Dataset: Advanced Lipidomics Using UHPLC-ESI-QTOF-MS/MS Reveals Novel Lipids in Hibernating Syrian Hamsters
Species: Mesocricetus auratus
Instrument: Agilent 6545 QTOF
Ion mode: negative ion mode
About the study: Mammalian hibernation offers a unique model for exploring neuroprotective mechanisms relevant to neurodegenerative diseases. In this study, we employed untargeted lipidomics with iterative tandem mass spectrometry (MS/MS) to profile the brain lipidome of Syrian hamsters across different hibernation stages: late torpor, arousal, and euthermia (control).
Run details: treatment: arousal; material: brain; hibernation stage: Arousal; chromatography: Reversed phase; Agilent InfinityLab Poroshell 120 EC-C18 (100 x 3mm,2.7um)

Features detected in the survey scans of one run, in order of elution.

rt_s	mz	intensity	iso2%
852	822.790	2.3e3	-
853	605.022	1.4e3	-
853	253.216	1.3e3	-
856	699.477	1.3e3	-
858	715.018	1.5e3	-
861	482.320	1.3e3	-
861	920.865	1.3e3	-
862	773.003	1.1e3	-
862	102.931	2.5e3	-
862	964.891	1.1e3	-
862	948.895	9.7e2	-
867	427.017	2.8e3	-
869	127.075	9.7e2	-
870	101.001	1.4e3	-
872	482.297	9.7e2	-
873	319.015	1.1e3	-
873	232.169	1.3e3	-
874	298.155	1.1e3	-
874	605.027	1.0e3	-
877	403.263	1.7e3	-
878	860.924	9.9e2	-
880	482.297	1.0e3	-
880	183.101	2.1e3	-
890	446.963	9.2e2	-
891	813.007	1.6e3	-
892	241.216	3.1e3	-
894	633.018	2.7e3	-
895	407.186	1.7e3	-
897	213.185	1.2e3	-
897	948.895	1.0e3	-
898	389.999	1.3e3	-
898	253.081	1.2e3	-
899	992.921	1.0e3	-
901	446.964	1.0e3	-
903	482.297	1.0e3	-
904	183.004	3.0e3	-
905	309.172	2.0e3	-
905	1134.891	1.8e3	46
905	485.001	1.5e3	-
905	1071.895	3.7e3	33
905	199.169	1.3e3	-
914	187.096	1.6e3	-
915	605.020	1.3e3	-
915	341.198	1.2e3	-
918	962.911	9.2e2	-
919	472.002	1.2e3	-
922	359.030	3.2e3	-
923	297.151	5.1e3	-
923	687.023	1.0e3	-
925	227.200	2.7e3	-
927	495.040	9.7e2	-
931	282.952	9.2e2	-
931	353.200	9.3e2	-
932	421.202	1.4e3	-
932	501.241	1.2e3	-
932	237.080	9.8e2	-
934	402.998	1.4e3	-
938	976.926	1.0e3	-
941	619.032	1.0e3	-
942	337.204	1.2e3	-
942	277.027	2.2e3	-
942	185.081	1.1e3	-
944	399.022	1.2e3	-
946	483.021	3.0e3	-
948	340.202	3.7e3	-
949	345.014	3.0e3	-
950	605.022	1.4e3	-
953	729.026	1.8e3	-
957	983.994	1.4e3	-
961	313.166	1.1e3	-
961	116.972	4.3e3	-
964	312.297	1.1e3	-
967	771.016	1.8e3	-
968	348.013	1.1e3	-
969	359.186	9.5e2	-
970	687.023	9.7e2	-
970	622.982	9.3e2	-
974	895.009	1.3e3	-
975	236.077	5.4e3	-
977	270.251	9.3e2	-
977	776.962	9.8e2	-
978	955.970	1.2e3	-
979	446.964	1.1e3	-
982	608.992	2.1e3	-
983	446.961	9.4e2	-
991	353.202	1.3e3	-
992	355.284	9.4e2	-
993	313.166	1.1e3	-
994	157.086	1.0e3	-
994	482.320	1.1e3	-
995	118.969	1.9e3	-
996	595.994	1.2e3	-
998	513.990	1.3e3	-
999	312.171	3.3e3	-
1000	242.175	1.1e3	-
1003	113.022	1.6e3	-
1003	880.997	1.4e3	-
1009	898.962	1.3e3	-
1009	1004.025	1.1e3	-
1010	393.170	1.6e3	-
1011	119.946	1.1e3	-
1012	778.591	1.0e3	-
1013	526.988	1.9e3	-
1014	882.981	1.3e3	-
1016	327.182	1.4e3	-
1016	446.962	1.2e3	-
1016	489.189	1.2e3	-
1018	689.015	1.3e3	-
1018	488.969	9.4e2	-
1019	758.024	9.7e2	-
1022	773.003	1.1e3	-
1026	650.978	1.8e3	-
1026	306.025	1.7e3	-
1027	142.019	3.9e3	-
1027	860.924	9.9e2	-
1027	143.990	5.3e3	-
1029	282.953	9.5e2	-
1030	565.024	2.9e3	-
1031	341.198	1.3e3	-
1032	146.964	2.7e3	-
1032	814.988	2.1e3	-
1032	101.001	1.2e3	-
1037	186.112	9.3e2	-
1037	776.961	9.4e2	-
1038	326.186	4.1e3	-
1039	732.982	1.8e3	-
1045	282.952	9.7e2	-
1047	570.971	1.0e3	-
1047	940.953	1.2e3	-
1049	444.983	1.8e3	-
1049	692.968	1.4e3	-
1050	280.977	1.1e3	-
1054	816.959	1.8e3	-
1056	362.980	1.7e3	-
1056	364.956	9.4e2	-
1057	430.016	1.0e3	-
1058	610.967	1.3e3	-
1058	327.182	1.3e3	-
1058	101.060	9.5e2	-
1058	774.969	2.2e3	-
1061	101.001	1.4e3	-
1062	322.966	1.7e3	-
1065	353.202	1.2e3	-
1066	896.985	1.3e3	-
1069	568.975	2.3e3	-
1071	486.972	2.5e3	-
1074	693.971	9.4e2	-
1075	101.933	7.1e3	-
1076	429.013	5.5e3	-
1076	132.922	2.7e3	-
1076	647.027	2.9e3	-
1076	121.029	2.0e3	-
1076	938.988	1.3e3	-
1077	717.010	6.2e3	-
1077	551.023	5.4e3	-
1077	757.020	4.7e3	-
1077	856.973	1.8e3	-
1077	844.949	1.6e3	-
1077	690.997	1.6e3	-
1077	839.025	1.5e3	-
1077	900.943	1.3e3	-
1078	841.001	6.9e3	-
1078	923.005	5.1e3	-
1078	924.978	4.2e3	-
1078	884.964	2.5e3	-
1078	265.007	2.2e3	-
1078	964.992	2.2e3	-
1078	1046.994	1.4e3	-
1078	1170.986	1.2e3	-
1078	1088.983	1.2e3	-
1078	1128.993	1.0e3	-
1078	882.981	1.0e3	-
1078	635.008	2.1e3	-
1078	759.000	1.5e3	-
1078	512.989	1.2e3	-
1078	172.988	9.4e2	-
1078	181.070	9.3e2	-
1079	780.966	2.1e3	-
1079	842.592	1.9e3	-
1079	471.002	1.8e3	-
1079	1039.925	1.4e3	-
1079	430.986	1.4e3	-
1079	844.604	1.3e3	-
1079	816.575	1.1e3	-
1079	134.989	9.5e2	-
1079	184.896	3.5e3	26
1079	492.969	2.8e3	-
1079	574.972	2.5e3	-
1079	1020.024	2.4e3	-
1079	306.995	2.3e3	-
1079	698.963	2.2e3	-
1079	410.966	2.1e3	-
1079	656.975	1.8e3	-
1079	553.005	1.7e3	-
1079	204.972	1.3e3	-
1079	188.898	1.2e3	-
1079	390.891	1.1e3	-
1079	328.963	1.0e3	-
1079	224.911	9.9e2	-
1079	598.913	9.3e2	-
